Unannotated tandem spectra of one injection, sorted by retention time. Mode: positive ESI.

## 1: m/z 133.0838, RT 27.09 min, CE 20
45.034 Th, 100
46.036 Th, 81
57.039 Th, 16
73.936 Th, 73
120.089 Th, 16

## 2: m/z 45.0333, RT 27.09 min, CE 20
44.494 Th, 100

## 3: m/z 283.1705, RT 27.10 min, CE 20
40.031 Th, 18
45.033 Th, 100
55.053 Th, 34
56.563 Th, 3
57.069 Th, 14
69.073 Th, 22
89.059 Th, 5
93.895 Th, 3
104.746 Th, 3
105.349 Th, 6
112.944 Th, 3
116.764 Th, 3
117.613 Th, 3
123.114 Th, 15
124.330 Th, 3
125.095 Th, 14
132.166 Th, 3
149.905 Th, 13

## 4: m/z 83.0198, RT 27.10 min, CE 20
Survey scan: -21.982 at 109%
40.003 Th, 100
40.641 Th, 24
53.660 Th, 24
66.972 Th, 24

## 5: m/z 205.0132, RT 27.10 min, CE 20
59.979 Th, 64
63.064 Th, 64
83.087 Th, 64
99.038 Th, 100
151.112 Th, 64
152.184 Th, 64

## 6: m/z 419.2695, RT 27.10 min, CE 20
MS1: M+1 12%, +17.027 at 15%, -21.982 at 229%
67.936 Th, 9
98.046 Th, 9
119.987 Th, 56
140.894 Th, 34
163.798 Th, 9
218.146 Th, 9
251.853 Th, 22
252.081 Th, 9
323.830 Th, 23
332.244 Th, 9
378.023 Th, 9
383.396 Th, 9
400.667 Th, 9
419.273 Th, 100

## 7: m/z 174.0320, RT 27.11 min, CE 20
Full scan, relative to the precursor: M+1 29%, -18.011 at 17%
54.274 Th, 22
55.107 Th, 22
67.508 Th, 22
72.678 Th, 22
83.859 Th, 22
86.411 Th, 22
88.469 Th, 22
90.947 Th, 100
97.813 Th, 22
102.058 Th, 22
114.439 Th, 22
114.634 Th, 22

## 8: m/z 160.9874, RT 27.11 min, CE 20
40.936 Th, 16
61.038 Th, 100
87.961 Th, 16
142.160 Th, 16

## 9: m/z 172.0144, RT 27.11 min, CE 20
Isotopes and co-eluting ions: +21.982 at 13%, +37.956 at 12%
44.012 Th, 100
90.001 Th, 26
114.940 Th, 26
117.012 Th, 26
127.961 Th, 26
147.841 Th, 26

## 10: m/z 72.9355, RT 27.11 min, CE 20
46.830 Th, 31
51.818 Th, 31
55.935 Th, 59
56.626 Th, 59
56.922 Th, 38
59.731 Th, 31
70.105 Th, 31
72.937 Th, 100

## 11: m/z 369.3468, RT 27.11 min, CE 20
42.005 Th, 16
43.063 Th, 16
45.031 Th, 98
56.027 Th, 16
57.068 Th, 55
71.083 Th, 89
125.006 Th, 16
133.084 Th, 100
136.119 Th, 79
227.128 Th, 75
245.177 Th, 16
254.859 Th, 16
285.773 Th, 16
297.821 Th, 16
309.862 Th, 73
309.936 Th, 16

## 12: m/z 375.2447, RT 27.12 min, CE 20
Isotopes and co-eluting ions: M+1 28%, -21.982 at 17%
57.067 Th, 7
107.082 Th, 6
215.827 Th, 2
289.135 Th, 5
323.216 Th, 10
331.002 Th, 2
375.245 Th, 100

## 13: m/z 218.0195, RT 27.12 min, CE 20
42.013 Th, 8
43.055 Th, 54
50.682 Th, 8
53.497 Th, 8
55.933 Th, 100
56.946 Th, 43
57.941 Th, 23
59.047 Th, 45
61.844 Th, 8
68.680 Th, 8
70.971 Th, 47
71.929 Th, 24
71.953 Th, 40
90.947 Th, 32
111.248 Th, 9
115.976 Th, 33
128.060 Th, 38
176.982 Th, 44

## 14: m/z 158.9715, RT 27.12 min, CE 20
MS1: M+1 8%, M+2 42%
49.057 Th, 100
112.967 Th, 100
122.855 Th, 100
153.112 Th, 100

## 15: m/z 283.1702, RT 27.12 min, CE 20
41.039 Th, 71
42.832 Th, 10
45.032 Th, 100
55.052 Th, 41
57.179 Th, 10
59.049 Th, 48
63.129 Th, 10
95.049 Th, 10
112.753 Th, 10
114.802 Th, 10
121.101 Th, 58
129.441 Th, 10
152.052 Th, 10
156.432 Th, 10
158.005 Th, 10
176.938 Th, 30
182.194 Th, 10
185.926 Th, 10

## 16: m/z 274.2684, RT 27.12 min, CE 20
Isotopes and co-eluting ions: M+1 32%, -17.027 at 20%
42.034 Th, 57
58.068 Th, 67
137.077 Th, 100
158.972 Th, 57
167.158 Th, 14
174.987 Th, 30
192.939 Th, 14

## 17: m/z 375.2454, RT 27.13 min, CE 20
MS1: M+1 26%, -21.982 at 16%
134.909 Th, 9
153.200 Th, 3
194.198 Th, 3
239.255 Th, 3
273.767 Th, 3
307.109 Th, 3
314.006 Th, 3
315.188 Th, 3
342.388 Th, 8
375.244 Th, 100

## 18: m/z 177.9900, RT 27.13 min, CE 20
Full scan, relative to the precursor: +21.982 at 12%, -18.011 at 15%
43.152 Th, 17
55.933 Th, 100
57.543 Th, 17
90.111 Th, 17
94.252 Th, 17
103.719 Th, 17
116.345 Th, 17
132.274 Th, 17
154.484 Th, 17

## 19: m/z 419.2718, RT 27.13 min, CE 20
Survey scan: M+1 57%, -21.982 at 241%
108.138 Th, 45
134.088 Th, 45
161.933 Th, 45
187.978 Th, 45
194.194 Th, 45
198.897 Th, 100
213.205 Th, 50
244.137 Th, 45
269.867 Th, 45
291.803 Th, 45
306.936 Th, 100
310.983 Th, 45
354.232 Th, 45
359.213 Th, 85
386.696 Th, 45
401.353 Th, 45
409.225 Th, 45
409.836 Th, 45

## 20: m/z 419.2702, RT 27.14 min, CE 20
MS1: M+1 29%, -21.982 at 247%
61.038 Th, 34
110.945 Th, 9
143.991 Th, 9
149.153 Th, 9
153.108 Th, 9
184.220 Th, 9
194.992 Th, 9
198.126 Th, 9
200.901 Th, 9
216.899 Th, 9
227.175 Th, 9
231.130 Th, 9
234.802 Th, 9
259.051 Th, 10
267.873 Th, 22
358.862 Th, 50
359.162 Th, 24
419.272 Th, 100

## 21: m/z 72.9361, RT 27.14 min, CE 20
51.348 Th, 23
55.934 Th, 100

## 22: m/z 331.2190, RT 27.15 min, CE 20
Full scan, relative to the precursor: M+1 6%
55.934 Th, 17
57.069 Th, 100
79.918 Th, 9
97.984 Th, 9
113.950 Th, 39
117.068 Th, 38
166.899 Th, 21
171.079 Th, 24
188.958 Th, 37
189.990 Th, 50
208.952 Th, 24
209.939 Th, 40
241.954 Th, 46
245.967 Th, 66
305.962 Th, 9
331.217 Th, 96

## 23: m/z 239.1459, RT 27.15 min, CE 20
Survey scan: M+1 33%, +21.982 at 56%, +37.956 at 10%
45.034 Th, 100
65.073 Th, 3
72.936 Th, 11
89.936 Th, 18
96.064 Th, 3
112.026 Th, 17
118.989 Th, 12
123.146 Th, 3
164.992 Th, 6
195.801 Th, 3
210.988 Th, 12

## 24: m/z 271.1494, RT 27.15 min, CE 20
74.022 Th, 16
120.950 Th, 100
168.945 Th, 73
212.074 Th, 73

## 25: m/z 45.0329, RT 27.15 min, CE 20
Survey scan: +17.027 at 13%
43.840 Th, 100

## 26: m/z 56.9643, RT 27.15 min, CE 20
44.044 Th, 100

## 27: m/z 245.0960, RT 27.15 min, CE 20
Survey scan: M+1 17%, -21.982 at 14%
62.936 Th, 100
81.548 Th, 100
81.743 Th, 100
88.425 Th, 100
116.535 Th, 100
118.778 Th, 100
119.239 Th, 100
134.763 Th, 100
140.106 Th, 100
147.619 Th, 100
173.724 Th, 100
186.587 Th, 100

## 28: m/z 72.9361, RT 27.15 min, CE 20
44.023 Th, 19
47.453 Th, 19
55.933 Th, 100
61.137 Th, 19
68.878 Th, 19

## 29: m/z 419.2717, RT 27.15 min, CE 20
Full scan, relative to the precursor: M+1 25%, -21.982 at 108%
134.074 Th, 11
178.816 Th, 11
222.999 Th, 11
302.912 Th, 30
333.162 Th, 40
374.098 Th, 11
385.912 Th, 11
403.263 Th, 11
419.274 Th, 100

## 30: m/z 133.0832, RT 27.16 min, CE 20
51.517 Th, 100
51.653 Th, 100
70.915 Th, 100
72.957 Th, 100
91.631 Th, 100
105.010 Th, 100

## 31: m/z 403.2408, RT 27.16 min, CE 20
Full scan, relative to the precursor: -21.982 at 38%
61.037 Th, 60
192.978 Th, 68
269.152 Th, 59
371.209 Th, 14
390.228 Th, 14
403.235 Th, 100

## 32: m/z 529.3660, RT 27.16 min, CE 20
81.017 Th, 17
85.100 Th, 100
96.870 Th, 17
149.095 Th, 47
152.988 Th, 17
159.800 Th, 17
312.935 Th, 17
315.177 Th, 98
358.052 Th, 17
364.871 Th, 79
368.169 Th, 17
389.855 Th, 17
397.869 Th, 70
450.972 Th, 75
499.711 Th, 17

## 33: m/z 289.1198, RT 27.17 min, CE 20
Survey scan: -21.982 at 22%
77.258 Th, 20
85.293 Th, 20
100.955 Th, 82
104.072 Th, 20
115.715 Th, 20
117.655 Th, 20
125.484 Th, 20
166.570 Th, 20
184.448 Th, 100
187.283 Th, 23
208.687 Th, 20
258.646 Th, 20
283.249 Th, 20

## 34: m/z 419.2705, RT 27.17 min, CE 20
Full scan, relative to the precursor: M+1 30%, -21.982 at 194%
46.076 Th, 19
138.126 Th, 19
139.845 Th, 19
144.992 Th, 19
159.129 Th, 19
194.931 Th, 19
198.026 Th, 81
209.055 Th, 19
213.039 Th, 19
335.343 Th, 19
339.173 Th, 19
415.090 Th, 19
419.276 Th, 100

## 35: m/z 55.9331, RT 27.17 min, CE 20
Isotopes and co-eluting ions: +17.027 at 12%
40.999 Th, 75
43.032 Th, 75
48.737 Th, 75
49.103 Th, 75
55.933 Th, 100

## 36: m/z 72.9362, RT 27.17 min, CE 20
45.201 Th, 12
46.350 Th, 12
49.094 Th, 12
55.935 Th, 100
56.783 Th, 12

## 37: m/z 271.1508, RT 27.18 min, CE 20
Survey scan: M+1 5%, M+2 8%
98.945 Th, 21
119.088 Th, 21
132.003 Th, 69
162.846 Th, 21
166.042 Th, 69
175.974 Th, 100
254.242 Th, 100

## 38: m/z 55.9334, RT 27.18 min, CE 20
40.583 Th, 90
42.100 Th, 100
42.315 Th, 90
42.832 Th, 90

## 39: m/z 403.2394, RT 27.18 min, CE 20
63.051 Th, 43
133.826 Th, 43
134.019 Th, 43
136.884 Th, 43
183.823 Th, 43
217.849 Th, 43
221.128 Th, 43
259.815 Th, 43
277.286 Th, 43
282.749 Th, 100
312.826 Th, 43
360.862 Th, 43

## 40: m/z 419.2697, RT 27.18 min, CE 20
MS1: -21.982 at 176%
44.044 Th, 6
68.889 Th, 6
136.046 Th, 20
146.185 Th, 6
151.173 Th, 6
162.910 Th, 6
204.117 Th, 6
209.032 Th, 6
276.034 Th, 6
286.203 Th, 6
359.210 Th, 30
419.272 Th, 100

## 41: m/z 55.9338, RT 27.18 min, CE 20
41.657 Th, 9
43.917 Th, 9
45.827 Th, 9
53.084 Th, 9
55.932 Th, 100

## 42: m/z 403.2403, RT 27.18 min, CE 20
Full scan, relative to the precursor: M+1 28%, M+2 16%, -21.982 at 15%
45.033 Th, 69
77.004 Th, 15
118.914 Th, 15
153.969 Th, 15
167.956 Th, 15
182.819 Th, 15
192.032 Th, 15
197.842 Th, 15
224.224 Th, 15
236.934 Th, 15
271.890 Th, 15
302.027 Th, 76
305.857 Th, 47
313.895 Th, 15
370.047 Th, 15
375.169 Th, 15
391.340 Th, 15
403.241 Th, 100

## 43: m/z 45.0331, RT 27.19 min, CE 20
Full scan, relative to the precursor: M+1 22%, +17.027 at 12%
41.119 Th, 100

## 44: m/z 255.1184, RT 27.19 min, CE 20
45.033 Th, 100
45.066 Th, 8
72.037 Th, 8
98.985 Th, 37
120.132 Th, 8
141.935 Th, 8
177.025 Th, 47
232.970 Th, 32

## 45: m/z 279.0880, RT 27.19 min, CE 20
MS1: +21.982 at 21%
55.934 Th, 88
56.941 Th, 55
61.038 Th, 100
114.983 Th, 43
117.935 Th, 34
118.942 Th, 63
128.064 Th, 49
135.949 Th, 48
148.992 Th, 49
158.974 Th, 57
159.953 Th, 37
159.973 Th, 80
160.986 Th, 29
161.027 Th, 26
174.010 Th, 31
183.031 Th, 65
201.041 Th, 39
219.050 Th, 39

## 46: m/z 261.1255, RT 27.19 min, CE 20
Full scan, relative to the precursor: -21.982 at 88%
55.053 Th, 43
64.028 Th, 6
123.061 Th, 6
158.970 Th, 31
163.001 Th, 29
164.152 Th, 6
164.955 Th, 6
169.045 Th, 33
176.979 Th, 21
201.079 Th, 6
203.141 Th, 6
228.765 Th, 6
261.127 Th, 100

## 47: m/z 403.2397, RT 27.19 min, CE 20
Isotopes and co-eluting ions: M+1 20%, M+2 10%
65.959 Th, 9
105.142 Th, 8
228.841 Th, 8
242.957 Th, 8
290.173 Th, 8
403.239 Th, 100

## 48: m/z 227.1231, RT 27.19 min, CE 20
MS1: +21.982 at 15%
45.033 Th, 100
56.271 Th, 8
60.705 Th, 8
76.838 Th, 8
81.883 Th, 8
97.288 Th, 8
181.184 Th, 8

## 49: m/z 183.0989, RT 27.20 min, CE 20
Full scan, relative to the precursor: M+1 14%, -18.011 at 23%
41.065 Th, 100
42.791 Th, 50
48.707 Th, 50
52.390 Th, 50
53.761 Th, 50
75.599 Th, 50
81.288 Th, 50
89.958 Th, 50
91.718 Th, 50

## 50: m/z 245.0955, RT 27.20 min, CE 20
43.055 Th, 100
91.908 Th, 17
139.133 Th, 17
154.969 Th, 17
159.808 Th, 17
159.923 Th, 85
191.131 Th, 50
228.994 Th, 17

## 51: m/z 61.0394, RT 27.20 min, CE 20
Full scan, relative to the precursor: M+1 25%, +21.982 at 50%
40.245 Th, 21
43.986 Th, 100
45.914 Th, 21

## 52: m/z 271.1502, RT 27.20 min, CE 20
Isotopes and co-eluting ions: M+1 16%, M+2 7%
45.032 Th, 100
46.942 Th, 13
53.002 Th, 31
96.878 Th, 13
123.855 Th, 13
123.948 Th, 49
132.899 Th, 36
138.960 Th, 81
150.998 Th, 36
180.079 Th, 13
187.873 Th, 13
212.947 Th, 55
212.998 Th, 79
218.160 Th, 13
226.773 Th, 13
226.965 Th, 25
248.876 Th, 31
254.244 Th, 57

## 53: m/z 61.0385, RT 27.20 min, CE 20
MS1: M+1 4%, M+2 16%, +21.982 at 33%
54.520 Th, 100

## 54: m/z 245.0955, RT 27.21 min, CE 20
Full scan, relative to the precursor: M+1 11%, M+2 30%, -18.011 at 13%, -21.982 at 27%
42.070 Th, 21
96.915 Th, 21
120.851 Th, 21
127.148 Th, 21
131.971 Th, 100
171.044 Th, 98

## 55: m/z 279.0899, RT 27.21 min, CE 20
46.065 Th, 48
56.940 Th, 54
72.938 Th, 44
87.973 Th, 35
116.946 Th, 29
118.941 Th, 55
123.953 Th, 10
130.976 Th, 41
133.013 Th, 10
135.949 Th, 40
144.955 Th, 24
149.972 Th, 20
158.970 Th, 49
176.982 Th, 76
179.002 Th, 22
180.109 Th, 10
220.035 Th, 51
279.088 Th, 100

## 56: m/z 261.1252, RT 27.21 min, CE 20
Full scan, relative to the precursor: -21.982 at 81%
41.038 Th, 16
55.934 Th, 16
55.982 Th, 14
89.023 Th, 6
98.874 Th, 6
174.990 Th, 6
187.143 Th, 30
225.001 Th, 23
228.190 Th, 6
244.208 Th, 6
253.989 Th, 6
261.129 Th, 100

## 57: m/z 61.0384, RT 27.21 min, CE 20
42.209 Th, 100
43.717 Th, 100
54.235 Th, 100
59.532 Th, 100

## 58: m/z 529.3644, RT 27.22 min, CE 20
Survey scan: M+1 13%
45.032 Th, 61
82.031 Th, 15
115.156 Th, 15
122.068 Th, 61
130.129 Th, 15
149.093 Th, 72
287.814 Th, 15
287.847 Th, 52
309.187 Th, 51
318.333 Th, 100
343.395 Th, 15
347.262 Th, 15
363.090 Th, 15
390.420 Th, 15
441.320 Th, 57
459.054 Th, 15
477.477 Th, 15
488.708 Th, 15

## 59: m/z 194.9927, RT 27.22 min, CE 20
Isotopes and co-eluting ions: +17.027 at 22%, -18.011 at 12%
45.037 Th, 100
46.036 Th, 77
55.981 Th, 67
56.900 Th, 23
74.940 Th, 58
114.146 Th, 14
152.972 Th, 83

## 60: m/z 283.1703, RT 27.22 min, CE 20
41.038 Th, 29
43.054 Th, 13
45.033 Th, 100
55.055 Th, 25
57.069 Th, 22
58.658 Th, 3
69.069 Th, 20
69.854 Th, 3
74.195 Th, 3
75.502 Th, 3
83.684 Th, 3
86.119 Th, 3
89.060 Th, 15
89.334 Th, 3
108.783 Th, 3
119.092 Th, 3
120.953 Th, 15
265.250 Th, 14

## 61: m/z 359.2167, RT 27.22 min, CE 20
61.039 Th, 63
114.955 Th, 100
132.173 Th, 15
214.909 Th, 15
300.112 Th, 58
309.101 Th, 82
336.065 Th, 15
352.746 Th, 15
359.215 Th, 18

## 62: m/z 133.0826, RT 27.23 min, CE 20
43.836 Th, 20
56.745 Th, 20
63.001 Th, 100
73.264 Th, 20
74.933 Th, 20
128.930 Th, 20

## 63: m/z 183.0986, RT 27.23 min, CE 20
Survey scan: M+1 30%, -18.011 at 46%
57.072 Th, 100
64.899 Th, 15
72.261 Th, 15
84.182 Th, 15
89.736 Th, 15
107.163 Th, 15
110.455 Th, 15
110.826 Th, 15
112.473 Th, 15
115.497 Th, 15
129.191 Th, 15
135.772 Th, 15
137.524 Th, 15
158.875 Th, 15
164.394 Th, 15
165.727 Th, 15

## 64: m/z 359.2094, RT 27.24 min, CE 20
72.947 Th, 25
118.048 Th, 25
187.214 Th, 25
252.775 Th, 25
252.883 Th, 92
262.836 Th, 25
331.769 Th, 25
359.213 Th, 100

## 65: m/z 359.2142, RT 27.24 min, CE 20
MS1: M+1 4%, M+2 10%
44.937 Th, 20
113.972 Th, 20
192.865 Th, 20
232.149 Th, 20
238.983 Th, 100
241.032 Th, 85
245.955 Th, 78
278.785 Th, 20
305.121 Th, 20
315.915 Th, 89
359.211 Th, 98

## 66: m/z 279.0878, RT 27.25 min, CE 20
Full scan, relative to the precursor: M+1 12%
40.961 Th, 34
41.037 Th, 48
79.054 Th, 61
114.956 Th, 15
116.947 Th, 47
117.932 Th, 51
140.855 Th, 9
158.974 Th, 100
160.986 Th, 37
174.031 Th, 39
202.045 Th, 44
205.014 Th, 66
221.095 Th, 31
221.219 Th, 9
228.038 Th, 9
239.048 Th, 34
264.033 Th, 9

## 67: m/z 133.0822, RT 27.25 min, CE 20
42.013 Th, 100
43.193 Th, 100
50.202 Th, 100
102.634 Th, 100
104.733 Th, 100
108.770 Th, 100
123.688 Th, 100
129.498 Th, 100

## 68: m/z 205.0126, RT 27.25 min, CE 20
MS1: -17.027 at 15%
45.032 Th, 100
49.963 Th, 20
60.072 Th, 20
89.921 Th, 22
98.042 Th, 20
134.952 Th, 20
181.036 Th, 93
195.163 Th, 20
198.210 Th, 20

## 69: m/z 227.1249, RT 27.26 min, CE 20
45.031 Th, 58
53.038 Th, 100
91.009 Th, 25
105.146 Th, 25
132.883 Th, 25
142.156 Th, 25
163.859 Th, 25
166.948 Th, 94

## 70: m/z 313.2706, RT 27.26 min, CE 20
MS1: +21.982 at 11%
46.063 Th, 100
127.837 Th, 16
138.126 Th, 16
155.110 Th, 16
171.044 Th, 16
195.909 Th, 64
229.132 Th, 16
230.010 Th, 38
235.946 Th, 38
239.148 Th, 16
251.178 Th, 16
283.034 Th, 16
295.188 Th, 73

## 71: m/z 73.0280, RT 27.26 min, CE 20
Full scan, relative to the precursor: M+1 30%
51.112 Th, 28
52.472 Th, 28
55.933 Th, 100

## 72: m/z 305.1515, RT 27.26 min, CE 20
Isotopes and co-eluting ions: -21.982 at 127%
132.905 Th, 95
146.988 Th, 15
190.224 Th, 15
201.842 Th, 15
202.946 Th, 15
227.071 Th, 15
232.896 Th, 42
249.053 Th, 100
305.156 Th, 29

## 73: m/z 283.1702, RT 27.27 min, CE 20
41.019 Th, 22
41.039 Th, 27
43.018 Th, 33
43.055 Th, 25
45.033 Th, 100
52.697 Th, 5
52.946 Th, 5
57.835 Th, 5
60.362 Th, 5
69.069 Th, 50
78.724 Th, 5
80.947 Th, 11
112.917 Th, 5
117.833 Th, 5
133.086 Th, 22
136.829 Th, 5
151.994 Th, 5
160.986 Th, 24

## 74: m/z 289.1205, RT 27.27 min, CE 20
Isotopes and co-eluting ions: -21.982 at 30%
70.038 Th, 20
111.104 Th, 20
142.895 Th, 20
157.970 Th, 100
171.850 Th, 57
178.915 Th, 20
187.154 Th, 20
229.177 Th, 20
233.086 Th, 20
237.079 Th, 20

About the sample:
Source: Homo sapiens
MS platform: Bruker TIMS tof MS
Run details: material: urine; extract: FASP filtrate; factor: Metabolite peak Area; sample source: Urine; chromatography: Reversed phase; Bruker Intensity Solo 1.8 C18-2 (2.1 × 100 mm 1.8 μm 90 Å)
Study: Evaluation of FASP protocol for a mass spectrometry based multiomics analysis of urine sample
